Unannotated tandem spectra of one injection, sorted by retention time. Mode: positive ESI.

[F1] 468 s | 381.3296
mass = [129.048, 131.027, 145.043, 347.286, 363.320, 365.299, 381.329]
i = [18, 1, 22, 4, 7, 3, 100]

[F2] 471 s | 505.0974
mass = [55.935, 70.958, 72.937, 90.948, 168.995, 178.979, 357.152, 359.167, 360.170]
i = [5, 6, 16, 9, 5, 9, 11, 100, 14]

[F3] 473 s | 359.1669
mass = [55.935, 65.962, 72.937, 81.069, 90.948, 164.192, 178.979, 181.966, 220.266, 308.807, 319.194, 336.802, 337.204, 359.167]
i = [7, 5, 9, 6, 7, 5, 8, 7, 7, 11, 32, 9, 30, 100]

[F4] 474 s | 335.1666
mass = [55.935, 70.958, 72.937, 90.948, 128.963, 237.057, 243.067, 255.067, 281.099, 283.115, 329.119, 331.135, 333.151, 335.166]
i = [5, 3, 9, 6, 3, 5, 3, 6, 3, 5, 4, 13, 35, 100]

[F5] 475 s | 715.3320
mass = [243.068, 331.134, 333.150, 335.166, 336.170, 353.178, 715.333]
i = [4, 12, 27, 100, 11, 5, 8]

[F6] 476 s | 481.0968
mass = [331.136, 333.151, 335.166, 336.169]
i = [6, 20, 100, 13]

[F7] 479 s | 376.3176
mass = [66.000, 104.014, 120.051, 333.152, 335.166, 336.171, 353.178, 376.318]
i = [4, 5, 4, 21, 82, 19, 24, 100]

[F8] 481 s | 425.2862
mass = [182.819, 192.940, 288.990, 318.982, 326.237, 425.288]
i = [5, 5, 6, 6, 6, 100]

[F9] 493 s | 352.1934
mass = [72.937, 90.948, 307.135, 309.151, 311.166, 325.145, 327.161, 329.177, 330.181, 347.188]
i = [11, 6, 26, 47, 23, 6, 27, 100, 13, 41]

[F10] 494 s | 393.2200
mass = [72.937, 307.135, 309.150, 310.153, 311.166, 325.146, 327.161, 329.177, 330.180, 347.188, 348.192]
i = [4, 21, 29, 4, 22, 5, 16, 100, 13, 33, 5]

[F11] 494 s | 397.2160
mass = [72.937, 90.948, 113.964, 118.967, 141.959, 159.969, 160.990, 175.007, 176.985, 179.001, 191.001, 315.162, 333.173, 351.185]
i = [46, 33, 32, 40, 63, 60, 32, 53, 79, 34, 73, 38, 100, 61]

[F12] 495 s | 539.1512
mass = [307.136, 309.149, 327.163, 329.177, 347.190, 419.117, 457.098, 475.107, 476.110, 493.120]
i = [7, 14, 7, 22, 7, 19, 31, 100, 19, 16]

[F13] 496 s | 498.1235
mass = [81.070, 208.883, 307.134, 309.152, 327.161, 329.176, 337.275, 347.187, 417.102, 419.117, 457.096, 475.108, 476.112, 493.118]
i = [12, 15, 13, 16, 7, 25, 6, 12, 6, 26, 37, 100, 13, 13]

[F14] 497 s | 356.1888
mass = [73.047, 91.057, 92.057, 93.054, 95.016, 95.124, 118.967, 159.012, 176.985, 191.001, 276.808, 285.009, 286.010, 287.008]
i = [47, 100, 8, 7, 6, 5, 7, 6, 9, 7, 7, 11, 34, 25]

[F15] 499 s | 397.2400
mass = [67.055, 69.070, 70.958, 72.937, 90.948, 91.054, 96.089, 116.963, 156.914, 192.236, 256.883, 379.313, 395.222, 397.240]
i = [7, 6, 7, 15, 7, 7, 7, 8, 7, 7, 9, 12, 9, 100]

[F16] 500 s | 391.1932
mass = [132.995, 142.980, 159.011, 171.011, 172.991, 176.985, 187.006, 191.001, 201.021, 205.017, 241.054, 253.053, 279.069, 391.195]
i = [19, 24, 17, 17, 19, 74, 37, 100, 35, 39, 40, 28, 16, 61]

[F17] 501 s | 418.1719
mass = [93.070, 335.164, 336.186, 337.182, 355.193]
i = [14, 27, 12, 100, 36]

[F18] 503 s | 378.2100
mass = [72.937, 333.151, 335.166, 336.168, 337.182, 338.185, 353.177, 355.193, 356.197]
i = [7, 12, 51, 8, 100, 13, 6, 78, 11]

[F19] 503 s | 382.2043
mass = [132.995, 144.996, 159.012, 172.991, 176.985, 187.006, 189.006, 191.001, 201.022, 205.016, 215.037, 219.032, 339.161, 341.179]
i = [19, 17, 12, 22, 48, 50, 16, 100, 42, 58, 17, 13, 25, 62]

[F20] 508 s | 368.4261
mass = [205.769, 212.203, 260.033, 266.875, 324.327, 368.425]
i = [3, 3, 3, 2, 10, 100]

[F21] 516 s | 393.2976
mass = [64.016, 86.097, 111.855, 193.953, 200.255, 329.178, 346.416, 393.298]
i = [3, 3, 3, 4, 4, 15, 3, 100]

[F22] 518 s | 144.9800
mass = [62.929, 103.956, 121.966]
i = [21, 16, 100]

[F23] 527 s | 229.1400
mass = [99.075, 148.087, 160.967, 162.946, 207.830, 211.126, 229.141]
i = [9, 21, 10, 8, 10, 70, 100]

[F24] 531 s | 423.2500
mass = [116.972, 116.984, 145.016, 158.995, 173.011, 174.990, 177.006, 185.010, 187.026, 189.006, 203.021, 341.199, 359.209, 377.220]
i = [26, 22, 19, 30, 53, 72, 33, 26, 25, 80, 28, 51, 100, 48]

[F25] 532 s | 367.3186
mass = [57.070, 69.070, 101.097, 126.055, 139.059, 145.069, 171.223, 187.079, 367.318]
i = [3, 7, 4, 6, 6, 5, 4, 9, 100]

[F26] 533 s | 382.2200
mass = [116.972, 116.984, 131.000, 145.016, 158.995, 173.011, 174.990, 177.006, 185.011, 189.005, 195.068, 203.022, 341.198, 359.208]
i = [28, 14, 16, 15, 27, 49, 72, 33, 14, 100, 28, 28, 25, 44]

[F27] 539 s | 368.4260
mass = [113.953, 215.031, 238.780, 271.827, 318.243, 324.325, 368.426]
i = [3, 3, 3, 3, 3, 12, 100]

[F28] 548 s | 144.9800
mass = [62.929, 103.955, 121.966]
i = [18, 14, 100]

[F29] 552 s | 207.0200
mass = [115.964, 133.975, 165.991, 184.001]
i = [100, 30, 8, 13]

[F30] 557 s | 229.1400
mass = [115.944, 162.891, 211.126, 229.141]
i = [5, 5, 40, 100]

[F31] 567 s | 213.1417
mass = [90.903, 91.909, 121.957, 129.048, 131.930, 145.043, 149.940, 195.131, 196.778, 213.142]
i = [7, 5, 7, 26, 45, 24, 98, 10, 5, 100]

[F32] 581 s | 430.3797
mass = [164.083, 165.091, 166.094, 205.122, 430.380]
i = [37, 100, 10, 11, 50]

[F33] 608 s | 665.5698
mass = [54.927, 58.039, 75.968, 98.010, 153.003, 155.019, 171.014, 217.949, 258.101, 311.296, 492.864, 513.851, 665.570]
i = [4, 5, 5, 5, 11, 22, 100, 5, 7, 8, 5, 6, 33]

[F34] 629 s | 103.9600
mass = [62.929]
i = [100]

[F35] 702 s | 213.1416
mass = [129.048, 131.027, 145.043, 179.100, 195.131, 197.110, 213.142]
i = [22, 5, 31, 3, 23, 10, 100]

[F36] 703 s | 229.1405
mass = [211.126, 212.129, 229.140]
i = [81, 6, 100]

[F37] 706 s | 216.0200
mass = [80.948, 148.977, 150.975, 160.977, 162.993, 164.991, 193.003, 216.020]
i = [5, 12, 5, 7, 13, 18, 100, 8]

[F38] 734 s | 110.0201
mass = [69.934, 70.942, 72.937, 77.999, 87.004, 88.004, 96.009]
i = [33, 5, 7, 16, 100, 8, 8]

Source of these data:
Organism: Mus musculus
Acquired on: Q Exactive
Study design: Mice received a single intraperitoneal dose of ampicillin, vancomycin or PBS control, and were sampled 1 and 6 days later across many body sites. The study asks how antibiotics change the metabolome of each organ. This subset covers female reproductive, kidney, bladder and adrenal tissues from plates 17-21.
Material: uterus
Sex: female
Method: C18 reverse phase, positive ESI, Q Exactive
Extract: methanol-water (1:1)
Project: ABX 3D Mouse Plates 17-21
